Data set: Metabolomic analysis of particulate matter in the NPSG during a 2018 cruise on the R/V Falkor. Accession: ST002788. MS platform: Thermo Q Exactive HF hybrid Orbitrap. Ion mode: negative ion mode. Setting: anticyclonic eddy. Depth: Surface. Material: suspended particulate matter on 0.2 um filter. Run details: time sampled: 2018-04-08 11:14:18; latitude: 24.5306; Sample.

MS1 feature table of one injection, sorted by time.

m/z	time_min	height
108.056	7.04	8.1e4
255.124	7.06	8.8e4
172.976	7.07	2.1e5
61.005	7.07	1.9e5
169.086	7.07	1.2e5
142.962	7.07	1.1e5
60.869	7.09	6.0e5
227.201	7.09	1.5e5
227.092	7.09	1.1e5
132.983	7.10	6.5e5
61.115	7.10	6.5e5
155.999	7.10	1.4e5
471.943	7.12	1.9e5
158.007	7.12	1.5e5
293.176	7.12	1.2e5
115.075	7.16	6.0e5
159.066	7.16	4.1e5
133.051	7.16	2.3e5
261.098	7.16	1.3e5
199.061	7.16	9.1e4
173.081	7.18	2.7e5
162.066	7.18	1.5e5
65.013	7.19	6.3e5
68.013	7.19	5.8e5
131.035	7.19	4.6e5
299.685	7.19	4.5e5
171.067	7.19	4.2e5
148.051	7.19	4.1e5
136.051	7.19	3.6e5
157.051	7.19	3.6e5
81.045	7.19	3.5e5
107.024	7.19	2.9e5
122.035	7.19	2.5e5
114.019	7.19	2.4e5
147.066	7.19	2.4e5
110.035	7.19	2.2e5
227.327	7.19	2.2e5
111.019	7.19	2.1e5
93.008	7.19	1.8e5
97.040	7.19	1.8e5
95.024	7.19	1.8e5
146.071	7.19	1.5e5
125.034	7.19	1.3e5
72.008	7.19	8.5e4
105.045	7.21	3.3e5
112.984	7.21	1.6e5
61.017	7.22	5.5e5
60.016	7.22	1.9e5
307.677	7.24	2.3e5
308.676	7.28	2.0e5
155.001	7.28	1.2e5
245.139	7.28	8.2e4
304.680	7.30	4.8e5
167.851	7.30	4.6e5
169.849	7.31	5.5e5
80.929	7.31	1.4e5
138.906	7.31	1.1e5
107.043	7.33	2.2e5
60.974	7.33	2.1e5
61.009	7.33	1.7e5
199.097	7.33	1.3e5
61.036	7.34	1.5e5
60.869	7.36	4.6e5
117.054	7.36	1.2e5
122.966	7.36	1.1e5
296.688	7.37	2.0e5
287.070	7.37	1.6e5
133.051	7.39	1.4e5
254.882	7.40	4.2e5
263.114	7.40	1.9e5
80.902	7.40	1.4e5
141.922	7.40	1.1e5
200.822	7.40	1.1e5
137.939	7.42	1.5e5
138.066	7.42	1.5e5
227.329	7.42	1.5e5
284.733	7.42	1.4e5
78.905	7.42	1.2e5
61.017	7.43	3.3e5
286.731	7.43	1.3e5
61.017	7.45	4.8e5
227.325	7.45	2.5e5
171.847	7.45	2.3e5
60.974	7.45	2.3e5
298.686	7.47	1.7e5
252.884	7.48	3.7e5
394.817	7.48	2.5e5
261.741	7.50	2.0e5
112.984	7.50	1.1e5
219.175	7.51	2.8e5
267.735	7.51	1.9e5
78.931	7.51	1.2e5
302.683	7.53	3.5e5
143.920	7.53	1.1e5
375.605	7.53	1.0e5
218.896	7.53	8.1e4
180.841	7.54	2.3e5
65.013	7.56	3.0e5
178.843	7.56	2.1e5
268.732	7.56	2.1e5
306.678	7.57	3.5e5
158.844	7.57	2.3e5
134.960	7.59	2.7e5
147.067	7.59	1.7e5
114.018	7.59	1.5e5
186.078	7.59	1.4e5
121.099	7.59	1.1e5
229.144	7.59	1.1e5
226.761	7.60	1.6e5
227.129	7.60	1.5e5
131.035	7.60	1.5e5
219.124	7.60	1.2e5
125.034	7.60	9.3e4
60.957	7.62	3.2e5
148.961	7.62	3.1e5
294.690	7.62	1.2e5
390.822	7.63	5.5e5
227.323	7.63	2.5e5
300.684	7.63	1.9e5
101.034	7.63	1.8e5
335.171	7.63	1.2e5
156.942	7.65	1.8e5
60.869	7.66	6.2e5
113.060	7.66	1.6e5
155.999	7.66	1.5e5
134.981	7.68	3.3e5
61.027	7.68	2.9e5
201.113	7.68	2.7e5
116.019	7.69	1.5e5
227.327	7.71	2.2e5
191.056	7.71	8.7e4
60.869	7.72	5.4e5
61.009	7.72	1.8e5
157.015	7.74	1.8e5
60.016	7.74	1.7e5
187.061	7.74	1.5e5
155.070	7.74	1.3e5
271.119	7.74	1.3e5
65.997	7.75	2.3e5
111.055	7.75	2.2e5
138.066	7.75	1.9e5
95.024	7.75	1.6e5
125.899	7.75	9.8e4
101.034	7.77	1.5e5
190.974	7.77	1.4e5
143.920	7.77	1.2e5
217.071	7.77	1.1e5
347.171	7.77	9.5e4
94.913	7.78	5.2e5
65.013	7.78	4.6e5
148.051	7.78	4.3e5
120.056	7.78	4.3e5
171.066	7.78	4.2e5
92.024	7.78	4.2e5
253.093	7.78	3.7e5
136.051	7.78	3.7e5
134.035	7.78	3.6e5
220.767	7.78	3.5e5
189.077	7.78	3.2e5
186.078	7.78	2.5e5
122.035	7.78	2.2e5
162.066	7.78	1.9e5
99.019	7.78	1.8e5
100.039	7.78	1.5e5
235.119	7.80	1.2e5
221.895	7.80	1.1e5
224.762	7.81	5.1e5
257.734	7.81	4.2e5
133.984	7.81	3.2e5
61.027	7.81	2.3e5
123.901	7.81	2.2e5
162.840	7.81	1.9e5
83.049	7.81	1.6e5
263.114	7.81	1.5e5
136.076	7.81	1.4e5
275.114	7.81	1.1e5
138.019	7.81	8.0e4
259.732	7.84	3.6e5
255.736	7.84	1.5e5
61.009	7.84	1.3e5
61.036	7.86	2.3e5
74.024	7.86	1.2e5
60.869	7.89	5.8e5
61.027	7.89	2.6e5
213.784	7.89	1.8e5
165.018	7.89	1.1e5
116.019	7.89	1.0e5
135.970	7.91	1.8e5
215.781	7.91	1.7e5
289.070	7.91	1.2e5
96.911	7.92	4.0e5
241.108	7.92	9.1e4
149.046	7.92	8.6e4
131.035	7.94	5.7e5
121.051	7.94	5.0e5
92.024	7.94	4.9e5
130.040	7.94	3.8e5
157.051	7.94	3.7e5
118.040	7.94	3.6e5
163.062	7.94	3.3e5
133.051	7.94	2.9e5
124.050	7.94	2.4e5
147.066	7.94	2.2e5
162.066	7.94	2.0e5
60.957	7.94	2.0e5
186.078	7.94	1.9e5
198.078	7.94	1.9e5
197.807	7.94	1.6e5
90.008	7.94	1.6e5
114.019	7.94	1.4e5
138.066	7.94	1.3e5
96.008	7.94	1.2e5
291.145	7.94	1.2e5
180.812	7.95	2.5e5
110.035	7.95	1.8e5
60.979	7.95	1.3e5
218.896	7.95	1.1e5
117.054	7.95	1.1e5
260.731	7.95	1.0e5
178.814	7.97	5.1e5
176.817	7.97	3.6e5
93.008	7.97	1.5e5
108.019	7.97	1.0e5
134.894	7.98	2.7e5
74.961	7.98	2.2e5
211.786	7.98	1.5e5
128.034	7.98	1.1e5
275.114	7.98	1.1e5
61.009	7.98	1.1e5
60.983	8.03	6.9e5
61.017	8.03	2.1e5
263.114	8.03	1.1e5
160.842	8.04	3.5e5
193.071	8.04	1.8e5
166.927	8.04	1.1e5
144.056	8.04	1.1e5
169.833	8.06	3.1e5
116.024	8.06	1.2e5
183.067	8.06	8.1e4
222.784	8.07	4.3e5
171.831	8.07	1.7e5
154.875	8.07	1.4e5
227.326	8.07	1.3e5
71.013	8.07	1.1e5
60.979	8.07	9.3e4
191.056	8.09	7.9e4
199.133	8.09	7.8e4
221.787	8.10	1.7e5
61.003	8.10	1.5e5
76.958	8.10	1.3e5
374.869	8.10	1.3e5
60.974	8.10	1.2e5
185.154	8.10	1.1e5
111.044	8.10	9.1e4
227.129	8.10	8.5e4
150.949	8.12	2.7e5
155.001	8.12	1.4e5
358.856	8.12	1.2e5
60.869	8.13	3.4e5
156.872	8.13	1.9e5
95.957	8.13	1.1e5
250.796	8.13	8.9e4
119.024	8.13	8.1e4
167.836	8.15	2.3e5
195.810	8.15	1.1e5
170.832	8.15	1.1e5
103.039	8.15	9.7e4
158.870	8.15	8.4e4
134.864	8.16	6.7e5
219.789	8.16	2.5e5
348.870	8.16	9.3e4
321.155	8.16	9.0e4
307.140	8.16	8.0e4
178.833	8.18	4.6e5
60.967	8.18	4.6e5
136.862	8.18	3.0e5
376.866	8.18	1.3e5
146.071	8.18	9.8e4
138.874	8.19	3.4e5
107.024	8.19	2.4e5
108.019	8.19	1.6e5
232.830	8.19	9.1e4
138.066	8.19	8.8e4
60.869	8.21	3.4e5
131.035	8.21	2.4e5
150.066	8.21	1.6e5
110.933	8.21	1.3e5
61.027	8.21	1.2e5
257.103	8.21	9.9e4
208.934	8.22	4.9e5
314.709	8.22	1.5e5
312.712	8.22	1.4e5
66.009	8.22	1.3e5
114.019	8.22	7.9e4
175.839	8.24	4.4e5
108.936	8.24	3.1e5
136.876	8.24	2.6e5
177.837	8.24	2.5e5
210.931	8.24	1.6e5
268.762	8.25	2.3e5
270.759	8.25	2.0e5
152.947	8.25	1.6e5
286.912	8.25	1.1e5
128.034	8.25	1.1e5
172.957	8.25	9.5e4
329.923	8.25	8.9e4
93.960	8.27	2.2e5
272.757	8.29	1.3e5
125.035	8.30	9.2e4
131.035	8.32	2.9e5
122.035	8.32	1.5e5
96.953	8.32	1.1e5
137.035	8.32	1.0e5
111.019	8.32	8.1e4
149.046	8.32	7.8e4
160.051	8.33	1.2e5
266.765	8.33	1.1e5
172.910	8.33	9.4e4
316.707	8.33	8.5e4
224.812	8.35	3.4e5
188.879	8.35	3.3e5
228.806	8.36	1.4e5
336.899	8.36	1.2e5
184.893	8.36	1.2e5
137.939	8.36	9.1e4
156.911	8.36	8.7e4
226.809	8.39	3.4e5
311.912	8.39	1.4e5
186.891	8.39	9.3e4
159.905	8.41	1.3e5
216.856	8.41	8.9e4
168.916	8.42	3.4e5
206.845	8.42	2.8e5
314.906	8.42	1.8e5
112.984	8.42	1.7e5
169.917	8.42	9.4e4
131.035	8.44	2.5e5
90.009	8.44	1.3e5
332.916	8.44	1.2e5
232.925	8.44	1.2e5
189.880	8.44	8.7e4
146.071	8.44	8.5e4
94.956	8.46	6.4e5
330.919	8.46	3.0e5
170.913	8.46	2.6e5
254.939	8.46	8.6e4
186.882	8.47	2.5e5
60.869	8.47	2.4e5
222.815	8.47	2.1e5
276.932	8.47	9.0e4
312.909	8.49	4.4e5
115.075	8.49	2.0e5
190.876	8.49	1.5e5
60.967	8.49	1.4e5
212.862	8.49	1.2e5
157.086	8.49	9.1e4
225.813	8.49	8.7e4
204.848	8.50	1.7e5
331.919	8.50	9.0e4
214.859	8.52	1.7e5
65.013	8.52	1.6e5
252.942	8.52	1.6e5
136.051	8.52	1.4e5
258.921	8.53	2.1e5
171.066	8.53	1.9e5
60.957	8.53	9.4e4
198.954	8.55	4.0e5
187.097	8.55	2.2e5
227.326	8.55	8.4e4
198.078	8.55	7.8e4
128.899	8.56	5.5e5
289.070	8.56	1.1e5
168.884	8.56	9.0e4
111.926	8.58	4.8e5
129.055	8.61	2.2e5
197.957	8.62	1.1e5
244.083	8.64	2.1e5
170.881	8.64	8.8e4
66.009	8.64	8.4e4
217.048	8.69	2.6e5
60.967	8.69	1.4e5
60.983	8.70	3.1e5
219.045	8.72	1.1e5
246.057	8.73	1.6e5
69.008	8.75	9.7e4
147.066	8.75	8.9e4
136.880	8.78	1.4e5
196.801	8.78	9.3e4
131.035	8.79	1.4e5
115.920	8.81	8.4e4
112.984	8.85	4.1e5
107.043	8.85	1.1e5
60.869	8.87	1.5e5
194.803	8.87	1.4e5
227.324	8.87	1.2e5
65.013	8.87	1.1e5
126.903	8.88	6.9e5
60.983	8.90	1.8e5
112.984	8.98	4.3e5
116.917	8.98	9.6e4
